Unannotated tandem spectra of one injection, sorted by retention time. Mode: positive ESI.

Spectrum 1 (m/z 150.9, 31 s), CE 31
133.0:100 107.2:30 132.2:11 123.2:10 109.1:7 93.1:3 131.4:1

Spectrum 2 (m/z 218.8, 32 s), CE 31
201.0:100 218.8:5

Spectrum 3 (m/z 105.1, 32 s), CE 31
87.1:100

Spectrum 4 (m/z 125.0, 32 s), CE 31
115.3:100 81.1:97 85.1:92 97.1:74 107.2:43 82.2:41 98.1:38 95.9:28 84.2:28 101.8:22 125.3:20 108.2:19 80.2:16 55.3:11 104.1:11 79.1:9 83.2:9 68.1:7 69.2:7 112.9:5 111.3:4 61.2:4

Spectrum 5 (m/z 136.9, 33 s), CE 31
118.0:100 119.0:23 108.1:15 109.2:11 95.2:8 93.1:7 81.2:4 128.5:3 116.0:2 107.3:2 89.1:2 127.6:2 101.2:1 90.1:1

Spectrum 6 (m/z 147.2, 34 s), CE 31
130.2:100 129.2:6

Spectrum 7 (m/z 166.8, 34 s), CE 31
149.0:100 120.1:52 121.1:38 139.1:33 148.1:28 123.2:25 136.6:24 138.0:17 157.6:17 107.1:12 125.1:10 158.3:9 135.1:7 122.0:6 124.1:5 60.2:5 81.1:4 112.2:4 131.2:4 109.2:4 105.1:3 150.1:3

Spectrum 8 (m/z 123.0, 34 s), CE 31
81.1:100 95.2:31 123.0:19 57.2:19 67.0:9 79.1:6 94.2:5 105.1:3 108.2:2 106.0:1

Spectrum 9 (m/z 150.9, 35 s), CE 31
132.9:100 107.1:32 126.9:9 123.2:9 109.2:8 93.2:4 105.2:1 122.2:1 150.7:1 134.1:1

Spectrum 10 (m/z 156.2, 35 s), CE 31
110.1:100 111.1:4 95.1:3

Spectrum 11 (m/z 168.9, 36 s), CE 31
152.1:100 151.1:43 122.9:30 141.2:2

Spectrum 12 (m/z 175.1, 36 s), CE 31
158.1:100 157.1:77 116.1:54 60.1:49 130.2:42 70.2:5 114.2:3 112.2:3 159.1:3 140.1:2 72.2:1 133.2:1 131.3:1

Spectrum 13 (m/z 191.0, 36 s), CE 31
122.9:100

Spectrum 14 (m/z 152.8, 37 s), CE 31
121.1:100 135.1:29 134.1:25 124.7:25 107.3:23 95.0:14 118.1:10 136.3:10 106.1:9 93.3:9 92.2:8 96.1:8 69.1:7 109.0:5 81.5:4 85.2:4 97.4:3

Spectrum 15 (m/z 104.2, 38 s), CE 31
60.2:100 104.2:42 61.1:3 58.1:2

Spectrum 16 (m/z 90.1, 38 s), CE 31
72.1:100 61.7:4

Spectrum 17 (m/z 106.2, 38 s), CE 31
60.1:100 88.1:21 61.2:5

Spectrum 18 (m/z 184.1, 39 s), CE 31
86.1:100 125.0:27 60.1:13 87.2:4 166.1:4 71.1:2 104.2:1 184.1:1

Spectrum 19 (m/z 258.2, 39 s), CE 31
104.1:100 105.1:1

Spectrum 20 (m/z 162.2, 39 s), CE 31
103.1:100 60.1:92 102.2:33 85.1:7 104.1:4 61.1:2 162.2:2

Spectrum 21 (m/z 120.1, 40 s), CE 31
102.1:100 74.1:91

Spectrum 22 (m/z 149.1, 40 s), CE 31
130.1:100 102.1:20 131.1:10 84.2:1 103.2:1

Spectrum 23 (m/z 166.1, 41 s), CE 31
75.1:100 149.1:72 74.1:34 147.9:7 131.0:6 56.1:6 102.1:4 120.0:3 100.1:1

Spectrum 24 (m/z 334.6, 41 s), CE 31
261.0:100 173.0:19 99.1:7 243.0:6 163.0:5 155.1:3 109.1:2 172.3:2 317.2:1 145.1:1

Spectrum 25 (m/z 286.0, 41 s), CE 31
268.0:100 90.1:2 170.1:1

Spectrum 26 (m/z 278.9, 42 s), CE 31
260.9:100 204.9:4 243.1:3 181.1:2 145.1:2 149.0:2 180.1:1 221.3:1 163.0:1 106.2:1 134.2:1 90.2:1 225.1:1

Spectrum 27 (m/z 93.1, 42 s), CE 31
75.2:100 57.1:8

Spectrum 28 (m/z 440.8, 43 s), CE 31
423.0:100 260.9:83 278.9:64 325.0:34 422.4:14 342.9:8 225.1:5 278.2:4 341.8:4 387.1:1

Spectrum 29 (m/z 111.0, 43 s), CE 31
83.1:100 93.1:95 82.1:34 67.2:27 69.1:24 101.3:15 103.2:14 111.1:12 84.3:11 68.2:10 81.2:5 55.2:3 70.2:3 94.1:2 66.2:1

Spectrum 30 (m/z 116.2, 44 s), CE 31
70.1:100 116.2:2 71.2:1

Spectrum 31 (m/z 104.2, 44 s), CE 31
86.2:100 58.2:16 60.4:1 87.2:1

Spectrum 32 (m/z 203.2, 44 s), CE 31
158.1:100 116.1:59 88.1:39 172.1:16 115.1:7 133.2:6 159.2:6 70.2:6 185.2:4 186.2:3 117.2:2 114.2:2 71.2:2 184.5:1 112.1:1 89.2:1 140.1:1

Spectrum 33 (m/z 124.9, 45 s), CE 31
97.1:100 107.2:84 81.2:51 96.2:49 106.2:33 82.1:32 68.2:18 69.2:14 57.1:10 124.9:9 97.9:8 109.1:7 108.1:7 93.2:6 54.1:6 79.1:5 83.1:5 105.1:3 91.9:3 58.3:3 94.2:2 112.2:2

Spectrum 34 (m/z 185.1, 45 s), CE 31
93.1:100 167.1:20 110.1:12 139.2:8 75.1:5 157.2:5 166.2:3 86.1:3 138.1:3 125.1:2 57.1:2 149.2:2 156.2:2 142.1:2 168.1:1 153.2:1 111.2:1 140.2:1 97.2:1

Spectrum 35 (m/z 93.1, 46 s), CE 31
75.2:100 57.1:6

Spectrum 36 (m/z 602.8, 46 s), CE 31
486.6:100 324.9:70 422.8:26 504.6:25 584.8:23 261.0:13 440.9:9 485.5:7 342.8:6 503.9:4 278.6:4 503.1:3 440.3:2 270.9:2 384.7:2 342.1:1 301.2:1

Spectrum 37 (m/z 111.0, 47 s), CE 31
83.1:100 93.1:91 69.2:52 111.1:25 101.2:16 67.2:16 82.4:13 68.1:12 84.2:10 81.2:6 74.2:3 55.1:3 94.1:3 95.1:3 57.1:3 65.1:2 80.2:2 70.3:1 85.3:1

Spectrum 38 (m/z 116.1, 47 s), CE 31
70.1:100 116.1:1

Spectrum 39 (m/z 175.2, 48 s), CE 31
112.1:100 129.0:77 157.1:25 70.1:4 158.1:3 115.2:2 116.2:2 130.1:2 140.0:2 139.3:1 113.1:1

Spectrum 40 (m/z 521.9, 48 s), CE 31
486.6:100 325.0:53 342.7:7 504.3:7 324.3:5 505.0:4 485.2:2 288.8:1

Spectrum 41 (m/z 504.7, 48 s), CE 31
406.0:100 407.1:97 281.1:59 324.6:54 341.9:48 374.9:44 486.0:44 487.0:43 405.4:34 289.2:30 325.3:30 283.1:26 404.5:25 416.0:24 412.1:23 198.1:23 310.1:19 351.4:18 417.0:13 282.1:13 445.6:12 488.9:11

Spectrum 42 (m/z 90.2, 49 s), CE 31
72.1:100 62.1:37 61.3:14 57.3:1 73.3:1 58.4:1

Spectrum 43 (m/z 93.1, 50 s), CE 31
75.2:100 57.1:7

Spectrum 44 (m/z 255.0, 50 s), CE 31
123.2:100

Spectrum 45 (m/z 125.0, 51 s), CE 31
107.1:100 97.2:61 95.9:19 81.1:17 69.2:15 106.0:15 82.2:12 68.1:9 125.1:8 108.1:7 80.2:5 83.2:5 57.2:4 89.2:4 79.0:2 84.3:2 109.2:2 67.2:1 63.2:1

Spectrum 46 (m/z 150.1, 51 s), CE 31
133.2:100 150.2:93 132.1:86 131.2:62 123.2:48 103.1:44 107.2:29 109.2:20 104.0:19 122.1:18 90.2:17 105.1:15 121.1:12 74.3:9 61.2:6 88.2:4 59.9:3 114.2:3 87.1:3 113.1:3 100.4:3 124.2:2

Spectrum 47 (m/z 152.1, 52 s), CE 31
107.1:100 135.1:68 123.2:36 109.1:30 133.0:23 121.2:20 108.1:17 134.2:15 93.2:13 124.2:7 110.2:5 89.2:4 95.2:2 125.2:2 88.3:2 91.1:2 105.1:1 114.1:1 102.1:1 92.6:1 101.3:1 94.0:1

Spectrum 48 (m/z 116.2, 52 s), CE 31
70.1:100 97.1:4 98.2:2 84.2:2 116.2:1

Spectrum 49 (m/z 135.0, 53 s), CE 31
89.1:100 106.9:53 88.1:26 117.0:20 116.1:13 93.1:9 73.0:7 102.0:6 74.2:2 79.1:1 119.1:1

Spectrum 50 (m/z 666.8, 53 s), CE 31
647.4:100 629.3:48 567.9:35 551.6:25 648.8:24 504.2:18 559.9:18 550.6:17 345.0:17 334.1:15 576.0:14 595.3:14 638.6:14 325.4:13 533.5:13 514.3:9 649.6:9 549.9:8 614.4:7 635.9:7 528.4:7 517.1:6

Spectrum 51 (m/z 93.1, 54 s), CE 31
75.2:100 57.1:7

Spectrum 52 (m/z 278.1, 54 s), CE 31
260.1:100

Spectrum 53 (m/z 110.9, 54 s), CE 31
93.1:100 83.2:89 82.6:25 69.1:23 68.3:18 110.8:15 67.1:13 94.1:11 55.2:4 91.3:4 92.2:4 81.2:4 65.2:3 84.0:3 95.1:3 102.3:2 86.7:2 66.2:2

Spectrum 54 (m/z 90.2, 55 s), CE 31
72.1:100 61.8:50 60.4:4 90.2:3 57.2:2 73.2:2

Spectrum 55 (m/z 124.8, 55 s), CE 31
107.2:100 97.1:39 81.2:26 106.1:25 96.3:18 68.0:17 69.1:14 79.1:12 83.1:11 82.1:11 125.1:9 95.2:8 108.1:8 57.1:4 80.2:2 93.2:2 98.2:2 84.2:2

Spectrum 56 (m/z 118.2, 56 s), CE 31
72.1:100

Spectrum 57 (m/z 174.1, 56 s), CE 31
114.1:100 155.8:13 70.2:5 112.1:4 155.1:3

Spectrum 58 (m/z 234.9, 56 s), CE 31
118.1:100 217.1:6 179.2:3 72.2:2 189.0:2 216.2:2 191.0:1

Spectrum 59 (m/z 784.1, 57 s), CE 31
325.0:100 486.7:84 648.8:18 485.7:7 666.7:7 504.7:7 271.0:5 289.1:4 288.5:2 342.9:2 450.9:2 647.8:1 503.7:1 342.2:1

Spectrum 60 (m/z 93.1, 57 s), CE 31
75.2:100 57.1:16

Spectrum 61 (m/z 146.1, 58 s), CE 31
128.1:100 87.1:92 104.2:75 129.0:47 86.1:25 60.1:16 127.1:14 88.1:4 99.1:3 85.3:3 111.2:3 105.1:3 130.1:2 146.2:2

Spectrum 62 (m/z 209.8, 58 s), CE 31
164.1:100 167.1:81 163.0:80 173.1:76 139.2:73 191.1:68 192.1:65 112.2:53 120.1:50 162.1:22 166.2:19 181.1:18 179.2:16 146.1:15 182.1:14 165.4:14 161.0:11 168.1:10 135.1:10 138.4:9 124.1:9 140.2:9

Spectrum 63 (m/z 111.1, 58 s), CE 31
84.0:100 94.2:74 67.0:40 83.0:27 93.1:23 111.1:19 102.1:14 82.1:12 69.2:11 70.1:11

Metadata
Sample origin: Rattus norvegicus
Instrument: Thermo Q Exactive Orbitrap
Material: brain tissue
Method: positive mode, reversed phase C18-PFP
This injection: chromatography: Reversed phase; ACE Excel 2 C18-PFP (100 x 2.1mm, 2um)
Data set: Cocaine administration and withdrawal
Accession: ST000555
